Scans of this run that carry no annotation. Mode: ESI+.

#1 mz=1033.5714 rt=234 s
189.0166 <0.03>  301.1408 <0.05>  413.2673 <0.84>  414.2705 <0.14>  643.2929 <1.00>  644.2975 <0.20>

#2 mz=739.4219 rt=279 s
59.0613 <1.00>  88.1124 <0.11>  92.0845 <0.11>  363.4067 <0.07>  457.2939 <0.06>  466.1488 <0.06>  551.6719 <0.06>

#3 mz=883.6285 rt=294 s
70.9935 <0.04>  87.9575 <0.03>  92.0854 <0.04>  97.0777 <0.04>  118.9176 <0.04>  127.1124 <0.06>  301.1420 <0.06>  327.2538 <0.18>  349.2354 <0.07>  413.2669 <0.99>  414.2695 <0.09>  493.3511 <1.00>  494.3525 <0.16>

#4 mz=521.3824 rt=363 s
57.0707 <0.12>  355.2856 <0.07>  377.2617 <0.09>  521.3805 <1.00>

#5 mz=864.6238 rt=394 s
86.0973 <0.20>  125.0003 <0.14>  184.0739 <1.00>  806.5679 <0.18>

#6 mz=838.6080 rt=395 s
86.0971 <0.19>  125.0006 <0.08>  184.0740 <1.00>  780.5574 <0.17>

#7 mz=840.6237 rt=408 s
86.0973 <0.15>  125.0002 <0.09>  184.0738 <1.00>  185.0777 <0.04>  782.5709 <0.15>

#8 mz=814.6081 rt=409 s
86.0971 <0.12>  125.0003 <0.05>  184.0737 <1.00>  756.5552 <0.19>

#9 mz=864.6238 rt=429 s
86.0971 <0.18>  124.9997 <0.09>  184.0738 <1.00>  806.5686 <0.14>

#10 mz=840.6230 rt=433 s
86.0972 <0.15>  125.0001 <0.09>  184.0737 <1.00>  782.5693 <0.15>

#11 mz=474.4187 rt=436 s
59.0613 <1.00>  151.0757 <0.14>  191.1072 <0.06>  416.3648 <0.25>

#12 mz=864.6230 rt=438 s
86.0972 <0.18>  125.0002 <0.10>  184.0738 <1.00>  806.5707 <0.16>  807.5746 <0.03>

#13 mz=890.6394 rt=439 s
86.0971 <0.17>  125.0003 <0.08>  184.0738 <1.00>  832.5881 <0.14>  833.5829 <0.04>

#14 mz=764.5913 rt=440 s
60.0817 <0.03>  86.0972 <0.14>  125.0005 <0.09>  184.0739 <1.00>  185.0776 <0.06>  706.5386 <0.12>

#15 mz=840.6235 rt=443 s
86.0971 <0.16>  125.0004 <0.08>  184.0737 <1.00>  782.5723 <0.18>

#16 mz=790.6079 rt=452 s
60.0816 <0.04>  86.0971 <0.15>  125.0000 <0.10>  184.0738 <1.00>  732.5554 <0.14>  733.5563 <0.04>

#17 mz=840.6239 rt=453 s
60.0816 <0.03>  86.0971 <0.16>  125.0001 <0.10>  184.0737 <1.00>  782.5699 <0.13>

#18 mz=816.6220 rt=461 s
86.0973 <0.16>  125.0003 <0.08>  184.0739 <1.00>  758.5679 <0.12>

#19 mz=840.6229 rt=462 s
60.0817 <0.04>  86.0972 <0.17>  125.0002 <0.09>  184.0737 <1.00>  782.5709 <0.14>  783.5733 <0.04>

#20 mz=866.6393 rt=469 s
60.0817 <0.04>  86.0972 <0.15>  125.0003 <0.10>  184.0739 <1.00>  808.5859 <0.18>  809.5860 <0.04>

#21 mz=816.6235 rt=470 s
60.0817 <0.03>  86.0972 <0.17>  125.0002 <0.09>  184.0738 <1.00>  758.5709 <0.14>  759.5755 <0.03>

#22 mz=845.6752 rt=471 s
60.0817 <0.04>  86.0971 <0.17>  125.0002 <0.09>  184.0738 <1.00>  758.5693 <0.13>  759.5750 <0.03>

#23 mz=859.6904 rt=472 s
86.0973 <0.15>  125.0005 <0.10>  184.0740 <1.00>  758.5677 <0.17>

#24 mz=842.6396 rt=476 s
86.0971 <0.17>  125.0004 <0.11>  184.0738 <1.00>  784.5842 <0.17>

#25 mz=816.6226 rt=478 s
86.0972 <0.16>  125.0003 <0.09>  184.0738 <1.00>  758.5707 <0.15>

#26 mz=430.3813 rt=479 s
119.9637 <0.05>  164.0834 <0.32>  165.0913 <1.00>  170.9464 <0.05>  252.1270 <0.05>  298.0743 <0.05>  430.3813 <0.71>

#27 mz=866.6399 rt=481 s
85.0911 <0.03>  86.0973 <0.16>  125.0005 <0.07>  146.9816 <0.03>  184.0739 <1.00>  208.0986 <0.03>  686.1278 <0.03>  808.5867 <0.13>

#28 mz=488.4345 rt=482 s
57.0707 <0.23>  59.0613 <1.00>  127.1119 <0.21>  164.0834 <0.22>  165.0915 <0.47>  205.1228 <0.05>  327.2540 <0.43>  430.3822 <0.66>  431.3856 <0.05>

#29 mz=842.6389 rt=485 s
60.0816 <0.03>  86.0972 <0.16>  125.0002 <0.08>  184.0737 <1.00>  784.5866 <0.14>  785.5908 <0.04>

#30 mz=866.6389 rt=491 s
86.0970 <0.17>  125.0004 <0.09>  184.0738 <1.00>  808.5862 <0.17>

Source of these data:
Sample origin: Homo sapiens
Preparation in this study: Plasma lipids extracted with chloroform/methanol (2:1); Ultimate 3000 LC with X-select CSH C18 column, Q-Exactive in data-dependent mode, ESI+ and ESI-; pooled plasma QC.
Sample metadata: extract: chloroform/methanol (2:1); material: plasma; method: positive mode (ESI+)
Study: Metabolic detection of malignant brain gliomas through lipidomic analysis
